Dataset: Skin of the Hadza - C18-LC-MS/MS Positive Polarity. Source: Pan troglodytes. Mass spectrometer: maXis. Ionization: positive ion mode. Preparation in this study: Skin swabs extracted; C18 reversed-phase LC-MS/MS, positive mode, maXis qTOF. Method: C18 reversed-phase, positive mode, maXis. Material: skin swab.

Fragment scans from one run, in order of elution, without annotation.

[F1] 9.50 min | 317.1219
tall (above 20% of base peak) | 80.9479; 90.9789; 145.8946; 162.9098; 181.0611; 194.0830; 199.1231; 203.0504; 205.0924; 258.1207; 317.1242
medium (5-20%) | 156.0532; 269.1159; 283.1426

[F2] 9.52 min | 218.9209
tall (above 20% of base peak) | 90.9757; 124.0811; 125.0975; 161.0222; 161.0954; 177.1180; 177.9790; 178.0984; 203.1183; 205.1180; 217.1051
medium (5-20%) | 121.0809

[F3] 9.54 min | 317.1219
tall (above 20% of base peak) | 256.1100; 317.1215
medium (5-20%) | 80.9503; 98.0736; 148.9312; 175.1101; 181.9476; 191.0783; 232.1722; 244.1154; 257.1260; 262.1202; 276.2730; 315.1347

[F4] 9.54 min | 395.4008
tall (above 20% of base peak) | 135.0061; 163.1509; 201.0241; 202.1362; 211.1730; 224.0737; 226.9527; 243.9477; 322.2545; 351.3387; 378.3318; 379.3234; 393.3775; 395.4045

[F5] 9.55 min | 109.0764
tall (above 20% of base peak) | 93.7763; 109.0764

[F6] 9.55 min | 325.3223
tall (above 20% of base peak) | 158.9671; 325.3223
medium (5-20%) | 85.1051; 90.9772; 97.1053; 111.1221; 184.2046; 189.0527; 223.0243; 242.1407; 242.9333; 255.1278; 267.1624; 323.3595

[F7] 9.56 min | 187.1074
tall (above 20% of base peak) | 101.0713; 141.1041; 145.0840; 146.0939; 163.1204; 181.9807; 187.1086

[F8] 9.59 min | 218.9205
tall (above 20% of base peak) | 82.9441; 90.9739; 150.9299; 158.9625; 177.0994; 178.0930; 191.1332; 217.1343
medium (5-20%) | 83.0088; 86.8675; 132.0768; 153.0550; 204.1424

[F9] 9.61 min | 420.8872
tall (above 20% of base peak) | 111.0796; 148.9360; 158.9659; 177.2291; 184.1749; 208.2076; 216.9289; 262.1716; 334.2561; 348.3228; 354.9065; 373.3239; 376.3879; 419.2243

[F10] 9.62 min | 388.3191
tall (above 20% of base peak) | 80.9477; 188.8149; 224.0795; 252.8843; 254.1410; 266.1397; 268.1186; 272.1181; 289.2639; 295.2697; 315.2299; 335.3038; 386.1708; 388.3199

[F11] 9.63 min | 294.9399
tall (above 20% of base peak) | 90.9765; 158.9616; 182.1568; 209.1352; 226.9527; 255.1022; 276.2728
medium (5-20%) | 95.0900; 158.9660; 180.0484; 180.1818; 203.0870; 237.2220; 293.1009

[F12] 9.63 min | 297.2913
tall (above 20% of base peak) | 97.1033; 111.1110; 155.1058; 160.9666; 183.0487; 184.8918; 213.1073; 214.1156; 227.9532; 238.2581; 280.2249; 297.2943
medium (5-20%) | 251.2113; 255.2865
